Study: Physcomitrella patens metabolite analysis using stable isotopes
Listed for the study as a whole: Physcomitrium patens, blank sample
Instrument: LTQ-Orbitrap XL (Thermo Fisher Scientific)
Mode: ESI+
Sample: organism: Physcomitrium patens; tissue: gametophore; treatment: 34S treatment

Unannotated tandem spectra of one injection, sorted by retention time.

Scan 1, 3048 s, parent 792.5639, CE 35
307.280=10
333.276=4
335.338=17
337.336=4
475.307=4
493.509=9
511.561=3
515.547=4
567.559=25
585.438=100

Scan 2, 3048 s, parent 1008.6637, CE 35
287.336=4
335.259=77
337.397=11
359.401=4
361.408=12
529.589=7
547.538=12
621.396=25
639.395=100
783.369=4

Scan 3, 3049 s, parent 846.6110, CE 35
269.338=8
285.238=7
287.343=13
335.315=82
337.337=22
361.394=14
529.386=6
547.503=13
621.498=22
639.504=100

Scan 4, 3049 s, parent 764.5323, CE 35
335.304=5
493.438=4
539.407=12
567.564=17
585.463=100
622.541=5
623.437=36
729.263=9
746.322=6
747.167=3

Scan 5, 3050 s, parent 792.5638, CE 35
307.251=12
333.265=5
335.283=21
337.360=6
475.404=6
493.426=10
567.420=30
568.529=7
585.388=100
586.456=25

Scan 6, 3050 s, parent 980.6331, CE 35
335.359=34
497.449=10
547.640=7
621.557=8
639.429=100
656.811=5
683.891=4
695.271=6
783.436=10
917.397=7

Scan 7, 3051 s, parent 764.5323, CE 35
307.219=3
335.245=5
493.416=3
539.436=10
567.489=17
585.467=100
622.847=11
623.479=25
729.271=7
747.289=4

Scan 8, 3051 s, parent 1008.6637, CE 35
287.330=5
335.375=77
337.330=11
359.409=3
361.344=14
529.441=6
547.486=13
621.547=24
639.536=100
783.387=4

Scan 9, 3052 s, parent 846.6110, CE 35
269.238=10
285.334=5
287.278=18
335.250=91
337.407=23
359.233=6
361.327=15
547.556=11
621.433=28
639.468=100

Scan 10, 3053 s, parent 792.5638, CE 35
307.271=16
333.259=4
335.291=18
337.411=5
475.384=6
493.377=9
567.475=32
568.626=10
585.475=100
586.529=25

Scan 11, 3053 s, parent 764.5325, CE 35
307.245=4
335.374=4
337.353=4
539.451=7
567.545=14
585.562=100
622.838=4
623.538=23
729.534=7
747.041=4

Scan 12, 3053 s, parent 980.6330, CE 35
287.322=6
289.126=5
335.388=42
437.650=5
547.258=7
621.534=12
622.168=4
639.534=100
783.434=7
962.922=6

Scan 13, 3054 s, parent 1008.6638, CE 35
335.290=72
337.264=12
361.320=11
497.326=4
529.429=5
547.471=16
555.433=4
621.595=25
639.500=100
783.274=4

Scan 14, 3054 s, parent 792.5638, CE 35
307.250=9
308.219=7
336.287=6
476.496=5
494.344=7
512.420=4
567.388=7
568.473=30
585.472=28
586.470=100

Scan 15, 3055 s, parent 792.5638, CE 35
307.311=13
335.291=17
337.387=6
475.448=5
493.392=10
511.368=4
567.431=26
568.572=9
585.411=100
586.463=26

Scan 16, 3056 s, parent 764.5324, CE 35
307.283=4
335.332=3
493.427=4
539.412=5
567.494=16
585.469=100
622.857=4
623.528=19
729.459=7
746.692=4

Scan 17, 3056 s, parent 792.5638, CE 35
307.326=11
308.275=7
335.270=16
336.284=10
476.464=6
494.405=11
567.500=11
568.491=38
585.642=45
586.480=100

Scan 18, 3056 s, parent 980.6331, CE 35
335.366=67
337.238=20
361.405=11
547.508=7
569.462=7
621.450=23
639.606=100
783.247=15
800.904=8
961.779=9

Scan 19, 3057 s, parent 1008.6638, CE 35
287.340=3
335.243=87
337.387=15
359.382=3
361.302=11
529.536=7
547.499=12
621.402=27
638.840=4
639.514=100

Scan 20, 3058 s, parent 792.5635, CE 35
307.262=15
335.268=19
337.350=5
475.401=5
493.452=11
511.403=4
567.482=30
568.454=7
585.467=100
586.516=23

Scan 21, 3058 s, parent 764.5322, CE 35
307.333=4
335.338=6
539.446=4
567.499=15
585.370=100
623.561=16
729.241=8
746.031=2
746.881=5

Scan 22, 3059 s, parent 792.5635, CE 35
308.320=5
335.326=14
336.299=9
476.477=5
494.576=9
512.456=5
567.368=11
568.396=30
585.497=35
586.467=100

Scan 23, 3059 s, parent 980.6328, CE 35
335.220=18
337.317=11
547.272=14
593.497=7
621.560=19
639.396=100
763.035=6
765.513=8
783.441=10
822.699=6

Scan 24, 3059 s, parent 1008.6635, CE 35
287.291=3
335.354=59
337.249=13
361.271=10
497.183=3
529.471=6
547.571=13
621.435=23
639.515=100
783.220=3

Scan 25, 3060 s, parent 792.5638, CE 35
307.274=14
333.337=4
335.275=21
337.378=6
475.488=5
493.396=9
567.382=26
568.481=10
585.424=100
586.485=26

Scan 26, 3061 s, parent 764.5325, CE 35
307.299=5
335.391=6
493.330=3
539.393=6
567.519=15
585.409=100
623.526=19
729.411=11
746.327=4
747.135=5

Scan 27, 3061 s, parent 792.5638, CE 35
307.331=9
308.349=8
335.274=15
336.334=10
476.443=5
494.436=10
567.609=14
568.463=32
585.591=44
586.485=100

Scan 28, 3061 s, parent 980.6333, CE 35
334.765=12
337.342=26
341.282=13
547.428=26
621.632=31
639.364=100
698.689=14
783.591=23
801.243=13
936.608=15

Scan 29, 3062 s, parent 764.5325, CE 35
539.473=15
540.459=26
567.844=11
568.644=6
585.646=36
586.569=87
624.480=100
729.595=11
747.072=8
747.691=24

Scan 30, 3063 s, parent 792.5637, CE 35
307.298=13
335.280=21
337.347=5
475.474=6
493.419=8
511.536=4
567.408=26
568.412=9
585.426=100
586.463=30

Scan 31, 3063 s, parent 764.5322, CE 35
307.248=3
335.375=5
337.340=2
493.456=2
539.348=6
567.477=18
585.397=100
623.395=18
729.441=10
747.270=4

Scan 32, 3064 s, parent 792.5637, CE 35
307.331=11
308.359=8
335.349=14
336.251=10
476.435=6
494.433=10
567.419=11
568.440=32
585.603=36
586.490=100

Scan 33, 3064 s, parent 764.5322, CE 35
253.219=8
338.398=7
539.773=21
540.454=19
568.396=16
585.345=12
586.466=70
624.306=100
701.554=15
747.519=37

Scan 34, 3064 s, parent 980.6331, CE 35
335.372=10
529.651=8
621.381=20
639.463=100
667.599=7
729.816=8
765.394=16
870.579=9
916.529=8
962.368=11

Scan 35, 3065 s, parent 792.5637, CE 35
307.221=14
335.304=19
337.294=6
475.432=5
493.427=11
515.504=4
567.432=27
568.508=9
585.453=100
586.516=26

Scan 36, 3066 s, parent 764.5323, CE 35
335.220=5
493.328=3
539.228=5
567.479=14
585.433=100
622.768=4
623.475=20
729.320=10
745.975=4
746.894=4

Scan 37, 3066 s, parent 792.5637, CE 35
307.236=8
308.354=6
335.316=14
336.390=13
337.409=4
476.493=6
567.403=6
568.495=28
585.611=39
586.466=100

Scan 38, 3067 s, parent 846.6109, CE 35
267.257=5
285.343=9
335.333=75
337.265=29
359.220=8
361.235=13
547.550=16
621.430=29
639.508=100
786.472=5

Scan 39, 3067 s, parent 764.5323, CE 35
336.216=10
512.396=9
540.241=12
568.430=7
585.341=15
586.407=100
623.612=12
624.373=93
729.897=11
747.503=34

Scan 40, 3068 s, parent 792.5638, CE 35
307.349=11
309.287=4
335.316=21
337.386=5
475.528=4
493.465=10
567.414=29
568.520=7
585.462=100
586.574=23

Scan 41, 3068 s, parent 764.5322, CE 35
307.264=4
335.361=5
337.319=3
493.396=3
567.356=16
585.435=100
622.746=3
623.446=21
729.381=10
746.963=4

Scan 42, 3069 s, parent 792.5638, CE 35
307.302=7
308.276=7
335.294=11
336.344=13
493.528=6
494.514=9
567.660=9
568.483=27
585.630=32
586.543=100

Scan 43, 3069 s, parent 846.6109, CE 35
269.266=9
285.311=8
335.292=60
337.384=27
359.294=8
361.414=14
547.624=11
621.435=27
639.454=100
786.315=8

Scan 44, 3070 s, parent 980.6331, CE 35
333.343=14
335.134=46
335.744=12
361.408=18
592.854=12
621.473=52
639.400=100
640.046=11
849.716=17
962.307=18

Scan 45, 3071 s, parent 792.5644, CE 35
307.228=14
309.319=5
335.256=19
337.349=5
475.561=5
493.429=10
567.422=27
568.507=7
585.439=100
586.486=26

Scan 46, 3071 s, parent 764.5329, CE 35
307.149=4
335.399=6
337.354=5
493.471=3
567.348=14
585.490=100
623.411=41
729.370=9
745.474=4
747.125=4

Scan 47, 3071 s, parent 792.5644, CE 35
307.357=10
308.310=5
335.189=9
336.332=8
476.439=4
494.423=9
567.592=9
568.571=26
585.501=27
586.461=100

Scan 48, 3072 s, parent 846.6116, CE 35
267.320=7
269.256=8
285.344=6
287.350=10
335.387=61
337.255=38
361.314=14
547.513=11
621.458=23
639.545=100

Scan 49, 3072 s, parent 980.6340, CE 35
335.241=53
497.329=18
621.738=13
639.475=100
660.561=19
723.173=16
783.503=22
797.433=35
889.639=13
898.283=48

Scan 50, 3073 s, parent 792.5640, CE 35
307.320=11
333.175=4
335.321=19
337.360=4
475.325=6
493.361=9
567.470=27
568.479=8
585.486=100
586.484=21

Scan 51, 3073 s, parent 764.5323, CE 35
307.370=4
335.284=4
337.333=4
475.453=4
567.407=17
585.420=100
622.509=6
623.413=53
729.459=8
746.612=6

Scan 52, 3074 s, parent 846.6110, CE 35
269.203=7
285.322=10
287.224=12
335.237=57
337.343=37
359.311=7
361.406=10
547.448=10
621.525=24
639.467=100

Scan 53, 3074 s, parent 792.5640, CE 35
308.278=5
310.271=4
335.364=11
336.313=11
476.394=6
494.443=9
567.571=8
568.558=25
585.411=27
586.485=100

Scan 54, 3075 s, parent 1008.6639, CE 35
335.343=60
337.333=21
359.323=5
361.414=12
529.564=7
547.502=14
565.568=3
621.513=22
639.500=100
783.253=3

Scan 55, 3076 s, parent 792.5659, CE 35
307.274=14
333.217=5
335.262=19
337.373=5
475.369=5
493.433=9
567.389=27
568.428=7
585.406=100
586.462=25

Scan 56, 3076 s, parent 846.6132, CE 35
287.310=11
333.367=4
337.297=40
359.384=10
361.369=17
529.511=7
547.429=15
569.472=4
621.562=25
639.496=100

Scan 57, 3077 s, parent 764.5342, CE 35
307.283=4
335.320=8
337.348=8
493.600=4
567.571=18
585.433=100
622.794=8
623.432=81
729.443=7
747.331=4

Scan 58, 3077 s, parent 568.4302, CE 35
197.241=5
209.194=3
221.235=3
338.267=38
429.331=4
430.245=8
458.401=4
476.270=100
505.161=4
550.368=6

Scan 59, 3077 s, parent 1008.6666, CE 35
287.311=3
335.294=64
337.270=22
359.413=3
361.309=11
529.475=8
547.499=15
565.455=3
621.506=24
639.483=100

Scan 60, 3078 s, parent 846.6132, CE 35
269.333=9
285.273=11
335.348=72
336.416=12
337.261=43
361.309=13
547.495=10
621.475=27
639.482=100
640.550=25

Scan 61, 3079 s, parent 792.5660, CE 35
307.244=12
309.334=5
333.226=4
335.379=14
337.349=6
475.481=5
493.488=11
511.387=5
567.441=29
585.426=100

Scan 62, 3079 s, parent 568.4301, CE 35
197.194=4
209.179=4
223.259=3
323.323=4
338.147=47
429.353=4
430.275=9
458.305=4
476.249=100
550.314=6

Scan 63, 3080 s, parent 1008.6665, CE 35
335.299=59
337.362=23
359.263=5
361.342=7
487.544=4
529.440=5
547.522=11
555.345=4
621.488=18
639.460=100

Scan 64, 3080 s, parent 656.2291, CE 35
207.161=10
223.138=21
267.063=10
296.982=6
355.107=59
370.963=100
428.912=8
444.965=38
592.637=18
637.483=6

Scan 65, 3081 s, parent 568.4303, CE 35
197.245=4
209.216=5
338.144=52
339.335=7
429.430=6
430.277=9
476.281=100
477.244=22
549.484=7
550.500=5

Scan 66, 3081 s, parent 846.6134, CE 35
267.293=8
269.309=10
285.239=11
287.257=14
335.380=62
337.357=44
361.382=12
547.534=11
621.568=22
639.446=100

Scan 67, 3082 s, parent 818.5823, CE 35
335.357=24
337.339=32
379.319=11
591.345=19
639.483=100
677.518=10
737.396=10
755.560=9
783.236=38
800.427=23

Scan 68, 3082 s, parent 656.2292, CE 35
207.116=14
223.174=24
267.041=13
281.203=6
355.115=61
371.033=100
428.981=11
445.100=36
592.772=24
637.409=7

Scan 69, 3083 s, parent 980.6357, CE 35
301.236=13
333.101=20
445.517=12
621.177=16
639.397=100
729.451=13
783.516=19
863.611=11
889.394=11
920.629=20

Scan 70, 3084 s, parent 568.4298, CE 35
185.191=4
197.143=5
338.220=34
339.332=8
429.277=6
430.323=10
476.247=100
477.338=13
549.442=4
550.340=5

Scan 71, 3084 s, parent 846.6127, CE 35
269.318=7
285.281=11
335.367=65
337.303=40
359.335=8
361.277=14
529.390=9
547.452=10
621.499=24
639.558=100

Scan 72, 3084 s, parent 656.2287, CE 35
207.124=12
223.078=22
267.098=9
296.880=4
355.141=48
371.011=100
429.106=9
444.844=35
592.552=12
637.482=7

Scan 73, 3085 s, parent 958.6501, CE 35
309.325=5
337.375=16
477.502=2
479.580=3
491.340=3
497.468=7
515.519=2
571.491=44
589.415=100

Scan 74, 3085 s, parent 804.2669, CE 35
281.100=98
341.097=50
355.015=67
370.911=66
429.045=82
444.789=66
503.075=86
577.541=100
578.603=63
595.615=57

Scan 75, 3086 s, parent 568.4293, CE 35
209.186=4
338.145=42
339.276=5
429.457=5
430.426=7
458.183=4
476.247=100
477.342=11
549.405=4
550.369=6

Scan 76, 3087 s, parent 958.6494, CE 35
309.329=6
337.265=14
477.473=2
491.484=2
497.512=7
571.413=42
589.388=100

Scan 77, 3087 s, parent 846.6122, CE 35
285.251=11
335.352=67
337.408=56
359.219=9
361.360=23
529.448=10
547.504=10
621.412=28
639.411=100
787.563=9

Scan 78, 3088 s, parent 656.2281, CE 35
207.063=13
223.147=22
267.122=10
355.072=54
370.944=100
429.070=6
444.387=8
445.060=38
592.615=20
637.362=8

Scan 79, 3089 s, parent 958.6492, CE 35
309.317=7
337.296=13
491.466=3
497.463=5
515.517=2
571.477=42
572.499=10
589.451=100
590.468=23

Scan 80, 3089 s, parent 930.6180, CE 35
406.222=2
497.701=2
571.596=25
589.532=100
672.523=5
733.299=4
750.581=3
868.140=2
912.388=3

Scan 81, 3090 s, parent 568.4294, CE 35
187.099=4
197.170=5
337.711=9
338.321=36
415.360=3
429.516=6
430.363=9
458.274=5
476.256=100
550.579=5

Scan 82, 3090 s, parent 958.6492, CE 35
309.290=7
337.285=14
338.366=3
491.441=3
497.527=5
571.429=37
572.592=13
589.440=100
590.507=33

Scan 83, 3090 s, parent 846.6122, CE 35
285.353=8
287.343=12
335.280=73
359.368=10
361.327=24
547.642=12
621.516=29
639.616=100
786.342=8
787.417=8

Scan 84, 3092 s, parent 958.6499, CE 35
309.255=7
337.284=10
497.443=5
571.466=37
572.467=10
589.461=100
590.577=23

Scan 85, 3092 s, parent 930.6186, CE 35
335.081=3
337.173=9
461.268=2
479.654=4
497.544=4
571.460=39
589.459=100
666.667=3
706.753=3
733.092=9

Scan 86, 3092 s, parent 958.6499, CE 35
309.279=6
337.228=13
338.354=3
477.572=3
491.397=2
497.464=5
571.496=36
572.476=17
589.500=100
590.464=41

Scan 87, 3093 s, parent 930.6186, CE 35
562.134=6
571.274=29
572.649=41
589.553=79
590.608=100
734.613=10
822.459=7
831.873=7
885.388=9
911.195=7

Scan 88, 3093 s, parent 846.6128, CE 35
269.255=10
285.250=9
335.358=67
337.348=33
359.343=9
361.297=23
529.506=9
547.541=13
621.432=28
639.447=100

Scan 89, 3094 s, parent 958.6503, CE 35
309.347=7
337.247=12
338.319=2
491.404=3
497.486=6
515.482=2
571.479=39
572.555=9
589.483=100
590.492=20

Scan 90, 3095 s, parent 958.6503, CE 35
309.266=7
337.306=14
338.286=2
477.486=3
491.365=2
497.503=5
571.478=35
572.475=14
589.440=100
590.546=35

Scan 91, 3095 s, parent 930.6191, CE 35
438.343=7
571.353=20
572.597=30
589.520=98
590.532=100
645.105=8
664.461=9
733.155=8
850.217=10
913.442=9

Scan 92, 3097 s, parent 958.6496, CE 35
309.303=6
337.307=12
477.416=3
491.367=3
497.467=5
515.384=2
571.491=39
572.470=11
589.507=100
590.494=20

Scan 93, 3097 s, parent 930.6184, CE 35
337.395=10
385.184=3
491.167=2
497.337=6
571.559=14
589.420=100
590.383=2
751.574=4

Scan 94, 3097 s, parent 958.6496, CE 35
309.325=7
337.320=14
338.308=3
491.438=3
497.391=5
515.429=3
571.471=36
572.594=15
589.455=100
590.478=41

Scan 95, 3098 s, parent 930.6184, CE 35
309.253=9
400.274=7
571.504=7
572.531=19
589.349=49
590.477=100
681.187=6
715.869=7
734.426=8
885.459=8

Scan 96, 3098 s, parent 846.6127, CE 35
269.332=8
287.307=13
335.349=100
337.401=28
359.366=7
361.364=31
529.497=7
547.503=13
621.481=24
639.439=86

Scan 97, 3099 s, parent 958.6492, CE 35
309.324=6
337.301=12
477.337=2
491.426=2
497.510=6
571.480=41
572.486=10
589.460=100
590.512=23

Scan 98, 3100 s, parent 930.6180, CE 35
335.300=3
337.416=8
397.478=3
416.051=3
497.565=5
571.505=25
589.395=100
733.389=5
909.126=3
912.629=6

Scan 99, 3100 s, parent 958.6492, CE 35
309.281=8
337.282=14
338.298=4
477.410=3
497.428=4
498.510=2
571.420=38
572.456=20
589.427=100
590.446=47

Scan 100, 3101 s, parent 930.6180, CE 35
337.318=10
436.245=9
491.569=9
493.869=9
571.903=13
572.715=15
589.558=63
590.468=100
733.106=10
885.432=14

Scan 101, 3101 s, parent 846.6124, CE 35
243.227=8
269.173=7
287.204=15
335.375=69
337.268=11
361.379=30
529.620=7
547.461=14
621.465=18
639.496=100

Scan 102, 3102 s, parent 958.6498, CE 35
309.342=7
337.281=13
491.413=3
497.521=6
571.473=40
572.589=9
589.489=100
590.487=22

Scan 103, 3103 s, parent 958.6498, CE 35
309.341=7
337.340=15
497.503=6
498.450=2
571.477=37
572.555=18
589.500=100
590.452=43

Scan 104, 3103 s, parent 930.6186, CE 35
355.387=14
396.187=17
417.212=11
571.577=41
572.564=27
589.850=100
590.606=88
749.370=11
849.674=16
885.636=11

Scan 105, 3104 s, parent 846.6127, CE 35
243.238=13
287.312=12
335.287=100
337.272=16
361.299=41
529.420=6
547.523=14
621.511=29
638.903=9
639.565=95

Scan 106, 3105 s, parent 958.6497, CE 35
309.255=6
337.256=13
477.417=2
491.419=2
497.446=6
515.378=3
571.462=39
572.566=9
589.450=100
590.463=24

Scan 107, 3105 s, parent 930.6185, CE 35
309.284=5
337.356=5
571.455=21
589.427=100
733.399=6

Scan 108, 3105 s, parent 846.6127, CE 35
285.096=5
287.225=13
335.356=73
337.352=9
361.407=23
529.542=6
547.414=11
555.326=5
621.429=13
639.434=100

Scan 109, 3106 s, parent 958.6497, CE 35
309.269=6
337.298=14
338.369=3
491.406=3
497.521=5
571.489=39
572.485=12
589.507=100
590.491=27

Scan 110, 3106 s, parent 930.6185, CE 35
337.383=12
571.630=28
572.502=22
589.575=61
590.583=100
698.791=10
733.525=31
822.020=13
885.293=19
887.233=12

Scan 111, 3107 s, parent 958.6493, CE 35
309.275=7
337.314=13
477.479=3
491.421=2
497.479=5
515.451=3
571.430=38
572.560=10
589.423=100
590.478=23

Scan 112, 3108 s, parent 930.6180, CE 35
309.298=3
571.478=28
588.906=13
589.581=100
645.222=3
733.369=11
738.924=3
825.291=4
848.540=2
912.672=3

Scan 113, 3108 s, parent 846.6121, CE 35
243.275=9
285.322=6
335.270=89
337.295=12
361.330=28
379.437=4
529.303=9
547.514=11
621.550=22
639.415=100

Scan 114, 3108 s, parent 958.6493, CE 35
309.341=6
337.317=13
338.330=4
477.584=3
497.441=5
498.404=3
571.465=37
572.436=23
589.480=100
590.414=48

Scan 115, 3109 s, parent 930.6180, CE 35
513.663=10
572.513=33
589.437=70
590.394=100
590.996=9
673.686=11
703.215=8
851.357=12
867.736=9
885.378=12

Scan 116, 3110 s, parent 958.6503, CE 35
309.305=6
337.307=13
479.568=2
491.361=2
497.562=5
505.531=2
571.451=41
572.547=10
589.448=100
590.487=23

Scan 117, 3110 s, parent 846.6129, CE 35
269.333=9
285.225=5
287.254=15
335.346=92
337.248=12
361.345=36
529.435=5
547.623=14
621.553=26
639.498=100

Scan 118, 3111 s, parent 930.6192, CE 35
497.370=2
504.778=4
571.517=29
589.428=100
648.469=3
732.698=4
733.519=4
751.357=3
910.944=3
912.290=4
